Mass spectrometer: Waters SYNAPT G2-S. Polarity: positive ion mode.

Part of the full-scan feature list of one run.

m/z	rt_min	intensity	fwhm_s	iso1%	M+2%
96.044	0.40	1.0e4	9	-	-
453.167	0.40	9.9e3	10	28	97
105.045	0.40	9.7e3	8	-	-
115.054	0.40	9.6e3	8	-	-
471.139	0.40	9.6e3	7	34	-
239.593	0.40	9.4e3	8	17	-
241.097	0.40	9.3e3	7	17	-
239.608	0.40	8.4e3	8	-	-
415.211	0.40	8.1e3	8	30	-
299.294	0.40	8.1e3	8	22	-
365.105	0.40	7.4e3	7	-	-
239.525	0.40	7.0e3	7	-	-
244.263	0.40	6.8e3	7	18	-
170.096	0.40	6.5e3	8	13	-
119.060	0.40	6.4e3	8	-	-
831.319	0.40	6.1e3	8	56	72
316.929	0.40	5.9e3	10	16	56
841.347	0.40	5.9e3	7	64	106
825.375	0.40	5.6e3	7	55	-
525.202	0.40	5.6e3	8	37	-
168.080	0.40	5.4e3	8	-	-
347.183	0.40	5.2e3	9	25	-
239.433	0.40	5.1e3	8	-	-
105.070	0.40	5.1e3	8	-	-
219.092	0.40	5.1e3	8	-	-
277.180	0.40	5.0e3	9	23	-
220.099	0.40	4.8e3	8	-	-
219.174	0.40	4.7e3	10	19	33
291.195	0.40	4.4e3	8	-	-
310.310	0.40	4.1e3	9	25	-
539.127	0.40	4.0e3	8	38	-
393.912	0.40	4.0e3	12	-	-
483.344	0.40	3.8e3	10	42	-
355.184	0.40	3.7e3	8	27	-
149.060	0.40	3.7e3	10	-	-
167.073	0.40	3.5e3	8	-	-
205.122	0.40	3.5e3	9	-	-
372.347	0.40	3.4e3	8	-	-
393.980	0.40	3.4e3	9	-	-
373.047	0.40	3.3e3	8	-	-
203.106	0.40	3.2e3	8	-	-
583.279	0.40	3.2e3	7	84	-
523.154	0.40	3.2e3	8	-	-
377.164	0.40	3.2e3	8	-	-
845.346	0.40	3.1e3	7	54	-
110.060	0.40	2.8e3	6	-	-
293.037	0.40	2.8e3	6	-	-
839.315	0.40	2.7e3	5	-	-
840.312	0.40	2.7e3	6	-	-
205.076	0.40	2.7e3	8	-	-
390.188	0.40	2.7e3	7	55	-
330.277	0.40	2.6e3	10	-	-
529.098	0.40	2.6e3	8	-	-
394.053	0.40	2.6e3	10	-	-
152.062	0.40	2.5e3	8	-	-
292.202	0.40	2.5e3	8	-	-
300.992	0.40	2.5e3	8	-	-
575.292	0.40	2.5e3	7	88	-
272.295	0.40	2.4e3	9	-	-
841.312	0.40	2.4e3	5	-	-
192.080	0.40	2.4e3	8	-	-
380.224	0.40	2.4e3	8	-	-
239.686	0.40	2.3e3	6	-	-
451.156	0.40	2.3e3	10	-	-
393.875	0.40	2.3e3	9	-	-
240.101	0.40	2.3e3	7	-	-
288.289	0.40	2.3e3	8	-	-
139.988	0.40	2.2e3	8	-	-
393.964	0.40	2.2e3	9	-	-
393.931	0.40	2.1e3	6	-	-
119.085	0.40	2.0e3	10	-	-
263.237	0.40	2.0e3	10	-	-
78.034	0.40	1.9e3	8	-	-
206.082	0.40	1.9e3	8	-	-
338.341	0.40	1.9e3	13	-	-
133.927	0.40	1.9e3	15	-	-
394.020	0.40	1.8e3	10	-	-
461.111	0.40	1.7e3	6	-	-
393.574	0.40	1.7e3	8	-	-
147.055	0.40	1.7e3	8	-	-
116.059	0.40	1.7e3	6	-	-
394.099	0.40	1.7e3	6	-	-
376.222	0.40	1.7e3	8	-	-
393.491	0.40	1.6e3	9	-	-
163.112	0.40	1.6e3	8	-	-
279.231	0.40	1.6e3	9	-	-
304.285	0.40	1.5e3	8	-	-
212.107	0.40	1.5e3	6	-	-
393.530	0.40	1.5e3	7	-	-
531.095	0.40	1.4e3	7	-	-
139.051	0.40	1.4e3	8	-	-
393.589	0.40	1.3e3	10	-	-
365.014	0.40	1.3e3	8	-	-
435.205	0.40	1.3e3	8	-	-
323.225	0.40	1.2e3	14	-	-
237.110	0.40	1.2e3	12	-	-
393.789	0.40	1.2e3	10	-	-
599.429	0.40	1.2e3	9	-	-
301.212	0.40	1.1e3	10	-	-
271.003	0.40	1.1e3	5	-	-
